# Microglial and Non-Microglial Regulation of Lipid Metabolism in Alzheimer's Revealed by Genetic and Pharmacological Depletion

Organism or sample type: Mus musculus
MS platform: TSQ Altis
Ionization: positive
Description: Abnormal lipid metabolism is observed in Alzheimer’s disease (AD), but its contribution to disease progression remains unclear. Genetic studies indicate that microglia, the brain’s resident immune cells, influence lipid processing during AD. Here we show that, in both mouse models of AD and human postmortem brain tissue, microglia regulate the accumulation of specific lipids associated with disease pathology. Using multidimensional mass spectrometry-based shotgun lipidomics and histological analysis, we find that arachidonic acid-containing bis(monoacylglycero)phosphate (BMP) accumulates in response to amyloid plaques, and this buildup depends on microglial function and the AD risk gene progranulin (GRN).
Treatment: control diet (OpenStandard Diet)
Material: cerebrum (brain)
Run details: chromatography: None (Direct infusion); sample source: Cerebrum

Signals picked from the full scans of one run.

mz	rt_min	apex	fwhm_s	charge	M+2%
647.6	0.10	2.4e5	21	-	-
559.1	0.12	3.2e5	8	1	-
509.8	0.13	2.3e5	19	-	-
746.3	0.15	5.0e5	23	-	-
641.9	0.17	2.3e5	10	-	-
550.3	0.18	3.1e5	6	-	-
525.6	0.18	2.3e5	6	-	-
528.6	0.20	2.6e5	6	-	-
633.6	0.22	2.8e5	28	-	-
569.7	0.22	2.7e5	8	-	-
715.7	0.22	2.3e5	11	-	-
748.7	0.23	4.4e5	7	-	-
532.1	0.25	3.3e5	15	-	-
706.7	0.25	2.5e5	36	-	-
635.0	0.27	3.7e5	4	-	-
635.8	0.27	3.1e5	22	-	-
571.6	0.27	2.2e5	8	-	-
577.6	0.28	5.3e5	7	-	-
704.6	0.28	4.1e5	17	-	-
897.7	0.28	3.6e5	27	-	-
617.6	0.28	3.5e5	14	-	-
579.0	0.28	3.4e5	19	-	-
845.6	0.28	3.1e5	28	-	-
994.1	0.28	2.9e5	20	1	-
961.9	0.28	2.7e5	8	-	-
890.5	0.28	2.6e5	9	1	-
990.1	0.28	2.6e5	28	1	-
944.2	0.28	2.5e5	23	-	-
688.8	0.28	2.4e5	19	-	-
726.4	0.28	2.4e5	21	-	-
926.1	0.28	2.3e5	10	-	-
955.8	0.28	2.3e5	6	-	-
804.1	0.30	5.5e5	8	-	-
748.4	0.30	4.6e5	12	-	-
827.2	0.30	3.4e5	6	-	-
997.4	0.30	3.2e5	11	-	-
826.2	0.30	3.2e5	8	-	-
845.1	0.30	3.1e5	8	-	-
858.2	0.30	2.7e5	23	1	-
869.3	0.30	2.7e5	14	-	-
991.5	0.30	2.5e5	28	-	-
868.2	0.30	2.5e5	16	-	-
885.2	0.30	2.4e5	9	-	-
948.2	0.30	2.4e5	11	-	-
901.8	0.30	2.4e5	16	1	-
926.5	0.30	2.4e5	18	-	-
949.7	0.30	2.3e5	23	-	-
886.3	0.30	2.3e5	14	-	-
723.6	0.32	8.3e5	20	-	-
773.1	0.32	3.3e5	8	-	-
633.1	0.32	2.9e5	11	-	-
579.4	0.32	2.8e5	21	-	-
515.1	0.32	2.6e5	21	-	-
675.9	0.32	2.6e5	22	-	-
984.8	0.32	2.4e5	32	-	-
998.9	0.32	2.3e5	23	-	-
961.0	0.32	2.2e5	9	-	-
730.3	0.33	3.7e5	13	-	-
743.6	0.33	3.6e5	13	1	-
700.2	0.33	3.5e5	8	-	-
889.0	0.33	3.2e5	9	-	-
691.4	0.33	2.9e5	15	-	-
651.2	0.33	2.8e5	14	-	-
966.9	0.33	2.6e5	12	-	-
942.2	0.33	2.6e5	10	-	-
873.2	0.33	2.5e5	17	-	-
863.6	0.33	2.4e5	7	-	-
907.1	0.33	2.3e5	17	-	-
919.3	0.33	2.3e5	16	-	-
883.1	0.33	2.3e5	12	-	-
700.6	0.35	6.5e5	12	-	-
957.4	0.35	3.0e5	20	-	-
899.2	0.35	3.0e5	8	-	-
938.9	0.35	2.7e5	13	1	-
945.4	0.35	2.6e5	19	-	-
990.7	0.35	2.4e5	24	-	-
955.2	0.35	2.4e5	10	-	-
923.7	0.35	2.4e5	12	-	-
909.0	0.35	2.3e5	13	-	-
777.4	0.37	4.2e5	22	-	-
831.0	0.37	3.3e5	13	-	-
726.7	0.37	2.9e5	14	-	-
663.3	0.37	2.7e5	16	-	-
897.3	0.37	2.7e5	13	-	-
862.0	0.37	2.6e5	4	-	-
894.0	0.37	2.6e5	22	-	-
664.1	0.37	2.4e5	20	-	-
919.8	0.37	2.4e5	28	-	-
947.0	0.37	2.4e5	15	-	-
965.7	0.37	2.4e5	18	-	-
902.3	0.37	2.3e5	12	-	-
971.7	0.37	2.3e5	11	-	-
876.0	0.37	2.2e5	21	-	-
828.6	0.38	8.7e5	4	1	-
722.5	0.38	6.6e5	19	-	-
927.0	0.38	4.2e5	9	-	-
848.1	0.38	3.8e5	10	-	-
949.1	0.38	2.9e5	12	-	-
631.3	0.38	2.8e5	7	-	-
715.8	0.38	2.7e5	15	-	-
871.9	0.38	2.6e5	10	-	-
924.2	0.38	2.6e5	20	-	-
910.9	0.38	2.6e5	27	-	-
879.4	0.38	2.6e5	20	-	-
938.2	0.38	2.6e5	20	-	-
637.0	0.38	2.5e5	21	-	-
984.0	0.38	2.4e5	16	-	-
888.4	0.38	2.4e5	18	-	-
866.2	0.38	2.4e5	9	-	-
657.4	0.38	2.3e5	8	-	-
526.0	0.38	2.3e5	21	-	-
908.1	0.38	2.2e5	20	-	-
936.7	0.38	2.2e5	31	-	-
730.7	0.40	3.5e5	18	-	-
669.6	0.40	3.4e5	20	-	-
577.3	0.40	3.3e5	7	-	-
752.2	0.40	3.2e5	12	-	-
732.1	0.40	3.0e5	9	-	-
825.8	0.40	2.7e5	17	-	-
824.2	0.40	2.6e5	12	-	-
868.6	0.40	2.5e5	23	-	-
973.4	0.40	2.4e5	8	-	-
678.7	0.40	2.3e5	31	-	-
977.2	0.40	2.3e5	11	-	-
824.9	0.40	2.3e5	13	-	-
951.3	0.40	2.3e5	14	-	-
589.1	0.40	2.3e5	13	-	-
748.8	0.42	3.9e5	7	-	-
864.2	0.42	3.1e5	4	1	-
717.5	0.42	2.6e5	26	-	-
861.6	0.42	2.5e5	26	-	-
667.9	0.42	2.4e5	15	-	-
869.0	0.42	2.4e5	8	-	-
653.2	0.42	2.3e5	5	-	-
707.3	0.42	2.2e5	6	-	-
854.4	0.43	4.4e5	14	-	-
750.7	0.43	4.4e5	8	-	-
732.6	0.43	3.2e5	36	-	-
852.2	0.43	2.9e5	7	-	-
862.6	0.43	2.9e5	24	-	-
629.6	0.43	2.8e5	10	-	-
878.6	0.43	2.5e5	25	-	-
911.6	0.43	2.4e5	37	-	-
915.4	0.43	2.3e5	5	-	-
725.8	0.43	2.2e5	6	-	-
901.4	0.45	2.6e5	23	-	-
964.6	0.45	2.6e5	16	-	-
687.5	0.45	2.5e5	13	-	-
918.6	0.45	2.2e5	34	-	-
715.5	0.47	2.9e5	11	-	-
716.9	0.47	2.7e5	11	-	-
672.7	0.47	2.7e5	5	-	-
873.8	0.47	2.5e5	21	-	-
669.1	0.47	2.5e5	11	-	-
618.9	0.47	2.3e5	11	-	-
522.8	0.48	3.8e5	10	-	-
865.7	0.48	3.1e5	10	-	-
575.6	0.48	2.7e5	9	-	-
941.7	0.48	2.6e5	8	-	-
908.6	0.48	2.5e5	8	-	-
945.1	0.48	2.4e5	20	-	-
996.5	0.48	2.2e5	29	-	-
864.6	0.50	3.1e5	6	-	-
854.0	0.50	2.9e5	8	-	-
912.5	0.50	2.8e5	26	1	-
589.7	0.50	2.6e5	11	-	-
666.9	0.50	2.4e5	11	-	-
721.7	0.50	2.3e5	14	-	-
803.7	0.52	6.0e5	7	-	-
673.4	0.52	3.7e5	8	-	-
905.8	0.52	3.1e5	9	-	-
895.6	0.52	2.5e5	21	-	-
994.5	0.52	2.5e5	24	-	-
713.6	0.52	2.5e5	19	-	-
845.1	0.52	2.3e5	5	-	-
621.5	0.52	2.3e5	20	-	-
746.6	0.53	5.1e5	5	-	-
749.5	0.53	4.1e5	5	-	-
898.3	0.53	3.3e5	4	-	-
744.4	0.53	2.7e5	5	-	-
973.9	0.53	2.4e5	6	-	-
760.6	0.55	5.3e6	6	-	-
674.4	0.55	2.1e6	7	1	-
700.5	0.55	3.4e5	7	-	-
701.5	0.55	2.9e5	9	1	-
516.4	0.55	2.7e5	6	-	-
745.6	0.55	2.6e5	8	-	-
511.8	0.55	2.6e5	7	-	-
721.0	0.55	2.5e5	8	-	-
992.7	0.55	2.4e5	11	1	-
867.8	0.55	2.3e5	12	-	-
697.4	0.55	2.3e5	7	-	-
934.8	0.57	2.5e5	12	1	-
704.0	0.57	2.4e5	11	-	-
933.9	0.57	2.2e5	12	-	-
674.6	0.58	1.0e6	7	-	-
522.5	0.58	5.0e5	12	-	-
899.7	0.58	3.7e5	5	-	-
651.5	0.58	2.9e5	6	1	-
822.3	0.58	2.7e5	7	-	-
